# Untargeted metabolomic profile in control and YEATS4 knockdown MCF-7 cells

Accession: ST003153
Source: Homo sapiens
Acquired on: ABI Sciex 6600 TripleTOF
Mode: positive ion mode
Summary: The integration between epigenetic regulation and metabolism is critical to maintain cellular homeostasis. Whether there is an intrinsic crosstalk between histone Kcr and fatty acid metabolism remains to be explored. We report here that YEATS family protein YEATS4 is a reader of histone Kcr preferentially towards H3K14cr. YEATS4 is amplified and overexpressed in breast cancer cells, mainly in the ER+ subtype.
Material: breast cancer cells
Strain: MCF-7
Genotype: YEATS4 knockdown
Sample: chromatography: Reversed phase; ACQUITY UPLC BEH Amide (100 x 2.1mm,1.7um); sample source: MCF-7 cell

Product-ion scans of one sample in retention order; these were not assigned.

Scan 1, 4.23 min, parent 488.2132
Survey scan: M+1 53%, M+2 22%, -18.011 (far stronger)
488.2163:100 486.6990:8 476.2330:8 470.1982:16 459.1560:8 429.1454:8 416.2733:8 363.0298:8 357.1256:26 243.1845:4 237.0911:8 210.0365:8 163.1376:4 158.9962:4 156.9085:4 154.1429:4 133.1267:4 132.1055:4 104.1146:4 83.0843:4 77.8767:4 47.9196:4

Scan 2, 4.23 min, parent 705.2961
705.3022:100 623.2984:29 574.1278:19 552.2039:29 488.7101:19 488.2039:19 400.9562:10 357.1230:10 356.0906:10 341.1892:10 277.3120:10 248.0211:10 244.0027:10 229.7950:10 217.0020:10 210.0569:10 176.0677:19 147.8828:10 138.0490:10 124.8597:10 104.1132:10 79.0481:10

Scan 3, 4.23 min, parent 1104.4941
1104.4952:100 1081.0347:12 1065.3629:12 705.2872:12 515.7238:6 507.0952:6 455.7894:12 386.3984:6 360.1517:6 342.2986:6 318.9184:6 317.2866:6 314.8107:6 295.0215:6 293.9483:6 287.7360:6 281.7906:6 238.8971:6 233.0661:6 195.9641:6 189.0771:6 187.9136:6

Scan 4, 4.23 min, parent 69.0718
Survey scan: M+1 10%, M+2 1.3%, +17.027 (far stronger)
63.6301:50 61.5654:43 61.1394:43 60.7970:43 60.1947:43 60.0138:43 58.5896:43 58.4746:43 57.3420:43 56.6016:50 55.4948:43 55.3421:43 55.0487:43 54.8705:43 54.0140:50 52.9165:43 50.9388:50 49.9993:50 46.0270:43 45.0700:43 41.9675:50 41.0413:100

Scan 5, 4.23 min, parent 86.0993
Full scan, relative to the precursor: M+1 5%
71.0757:4 70.0663:16 57.0583:52 56.0511:98 44.0503:100 43.0422:6 42.0340:54 41.0395:55

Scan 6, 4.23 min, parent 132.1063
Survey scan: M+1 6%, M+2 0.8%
86.0984:62 69.0723:64 58.0658:4 57.0593:14 56.0511:6 45.0351:3 44.0512:100 43.0551:3 41.0404:49

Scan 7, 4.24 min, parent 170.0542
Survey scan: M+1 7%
86.0997:100 69.0723:44 58.0669:5 57.0593:9 56.0511:16 44.0494:12

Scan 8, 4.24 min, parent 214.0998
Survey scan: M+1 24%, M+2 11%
196.0881:10 169.0802:5 168.0894:20 136.0664:4 135.0731:5 126.0419:5 124.1024:10 118.0365:5 112.9889:5 111.0064:79 108.0209:5 101.0077:15 100.0383:5 97.0736:5 86.0984:69 84.0826:10 82.9997:100 69.0746:15 56.9659:15 44.0503:5 41.0413:4 40.0427:4

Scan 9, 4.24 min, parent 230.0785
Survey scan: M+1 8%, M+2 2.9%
170.0538:3 153.0299:2 98.9785:100 82.9818:2 71.9528:3 56.9670:9 54.9851:5

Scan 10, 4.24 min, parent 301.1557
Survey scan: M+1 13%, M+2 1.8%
301.1529:3 188.0677:12 179.0602:4 170.0538:100 153.0265:20 152.0423:4 142.0571:3 140.0409:15 124.0460:7 111.0138:3 108.0136:6 98.9785:4 86.0971:21 83.9782:6 72.9601:6 56.9649:13

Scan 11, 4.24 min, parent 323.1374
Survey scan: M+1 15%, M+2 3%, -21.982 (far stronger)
321.0980:5 301.1505:8 240.9935:10 226.0228:5 210.0446:5 188.0677:15 179.0527:5 170.0538:100 162.0641:8 161.0531:5 153.0247:13 142.0588:8 140.0409:10 132.1071:5 108.0122:5 104.1132:5 98.9785:10 87.1002:8 86.0971:30 83.9757:13 72.9601:5 56.9670:10

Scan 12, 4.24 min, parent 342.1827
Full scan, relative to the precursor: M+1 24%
319.1669:6 301.1553:56 284.1263:7 283.1393:5 255.1474:2 188.0677:11 170.0556:100 153.0265:14 152.0423:2 142.0554:2 140.0442:5 124.0476:2 86.0984:3 83.9795:2 72.9613:3 56.9659:6

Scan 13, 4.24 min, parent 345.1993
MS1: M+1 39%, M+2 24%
319.1619:10 304.1700:7 301.1553:62 285.1790:59 284.1239:9 268.1448:6 267.1631:16 239.1731:11 232.1123:6 214.0989:86 197.0713:4 188.0658:11 187.0823:4 171.1055:7 170.0538:100 168.0912:8 154.0783:7 153.0282:9 111.0079:7 86.0958:19 83.0023:7 56.9638:6

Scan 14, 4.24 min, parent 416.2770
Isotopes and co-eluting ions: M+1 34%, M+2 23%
330.1335:3 303.1855:12 285.1767:100 268.1448:3 267.1654:8 239.1666:5 214.1009:4 132.1087:2 86.0984:4

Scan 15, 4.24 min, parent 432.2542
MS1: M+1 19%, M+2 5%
391.1145:2 346.1079:2 337.1181:2 319.1619:10 301.1529:100 285.1719:10 283.1464:2 243.0531:2 170.0556:12 153.0299:2 132.1071:6 86.0971:4

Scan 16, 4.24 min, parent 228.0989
203.0389:9 176.8260:9 157.0391:9 148.8948:8 148.0848:18 147.8677:8 147.1218:8 140.0378:9 126.0327:9 121.0902:100 120.0840:9 113.0041:9 108.0139:9 104.0575:18 103.0535:9 98.9745:18 94.0760:9 93.0524:9 84.9989:9 83.9810:9 57.0690:9 56.9671:18

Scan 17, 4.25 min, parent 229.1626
216.0615:3 211.9845:3 170.0486:3 154.9958:3 146.9276:6 145.1629:2 142.0507:3 140.0462:3 119.9008:3 116.0754:3 102.9323:3 98.9815:3 97.0019:3 88.0447:3 86.0986:6 84.9575:3 83.9759:3 70.8864:3 70.0653:100 56.9661:8 55.0582:3 41.0216:3

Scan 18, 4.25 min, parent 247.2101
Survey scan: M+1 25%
118.0872:2 104.1091:100 60.0826:4

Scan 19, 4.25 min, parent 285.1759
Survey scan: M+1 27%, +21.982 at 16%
267.1637:26 239.1649:26 237.1566:39 222.1503:26 186.0883:26 179.0569:26 170.0578:65 154.0769:73 153.0650:65 152.0617:52 112.0024:13 111.0436:13 110.0890:26 108.0694:26 104.1105:52 97.0697:13 86.0999:100 83.9771:26 69.0690:26 68.9639:13 56.9661:13 55.0415:13

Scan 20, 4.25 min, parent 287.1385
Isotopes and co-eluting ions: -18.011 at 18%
287.1386:75 243.1478:50 241.1272:50 230.0598:75 174.0524:100 170.0578:75 158.0499:25 156.0422:75 155.0816:25 154.0752:25 153.0668:50 152.0444:25 144.9311:25 132.0816:25 128.0014:25 120.1071:25 104.1120:75 100.0934:25 98.9815:50 86.0973:50 69.9947:25 56.9830:25

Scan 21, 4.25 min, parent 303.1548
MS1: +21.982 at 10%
243.0514:100 214.0397:50 204.0635:50 200.0084:50 188.0643:50 178.0391:50 172.0576:100 171.0563:50 170.0578:75 153.0268:50 131.9976:75 124.0447:50 114.9727:25 96.0850:25 93.9970:25 86.0973:100 83.9746:25 75.0712:25 67.9847:25 58.9625:25 56.9682:50 42.0368:25

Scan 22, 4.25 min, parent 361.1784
320.1274:18 319.1576:9 301.1560:85 284.1269:5 283.1400:6 264.0898:4 230.0811:70 213.0560:3 188.0662:16 187.0769:3 171.0397:4 170.0541:100 153.0251:17 140.0428:4 124.0479:4 116.0057:5 108.0124:3 98.9773:77 86.0999:4 83.9771:7 72.9626:3 56.9661:7

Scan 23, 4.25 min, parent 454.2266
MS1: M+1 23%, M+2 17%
454.2256:100 341.1303:15 329.1340:10 323.1393:20 320.1274:15 301.1560:36 284.1222:10 255.1457:10 253.1226:10 230.0790:25 188.0624:10 170.0541:60 159.0710:5 153.0303:10 147.1508:5 140.0162:5 132.1042:5 108.0139:5 98.9731:20 75.8819:5 56.9650:5 54.9852:5

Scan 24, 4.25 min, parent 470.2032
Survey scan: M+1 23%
470.2054:100 454.7349:1 454.2285:1 413.6548:2 413.1319:1 404.6520:1 357.1211:2 339.1164:1 328.0436:1 254.0111:1

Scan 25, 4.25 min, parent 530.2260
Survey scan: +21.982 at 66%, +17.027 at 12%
489.2209:2 488.2205:5 470.2114:100 399.1300:7 357.1211:4

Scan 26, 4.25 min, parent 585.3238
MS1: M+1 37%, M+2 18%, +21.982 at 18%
488.2174:3 484.6714:3 472.2371:11 471.2207:3 470.7053:3 470.2114:17 455.2415:3 454.2256:100 437.1370:3 434.5229:3 425.6859:3 424.1389:3 399.1216:3 395.3905:3 306.2896:3 303.1861:3 261.8860:3 230.7979:3 213.1770:3 176.0662:3 154.0839:3 107.9686:5

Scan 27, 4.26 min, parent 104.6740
61.0857:89 60.0826:100 59.0716:83 58.8957:3 58.0681:62 46.0395:35 45.0352:48 44.0504:41 43.0202:3

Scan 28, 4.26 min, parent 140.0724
105.1124:3 98.9787:100 96.0822:4 71.9542:32 61.0857:8 56.9650:12 54.9862:73

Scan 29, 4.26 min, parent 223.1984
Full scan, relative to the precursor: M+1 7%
141.0441:2 106.1147:50 105.1124:67 104.1091:100 99.9809:5 98.9773:22 82.9999:5 71.9530:5 61.0879:2 60.0848:10 54.9873:2

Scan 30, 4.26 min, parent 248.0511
202.0888:23 146.9241:23 142.0189:23 130.0014:23 120.0855:46 110.9607:11 108.0869:11 106.1191:23 105.1124:57 104.1062:100 99.9697:11 98.9731:34 97.0683:11 95.0861:11 86.0986:46 82.9999:57 75.9407:11 74.9130:11 69.0713:23 60.0804:11 56.9618:34 44.0513:11
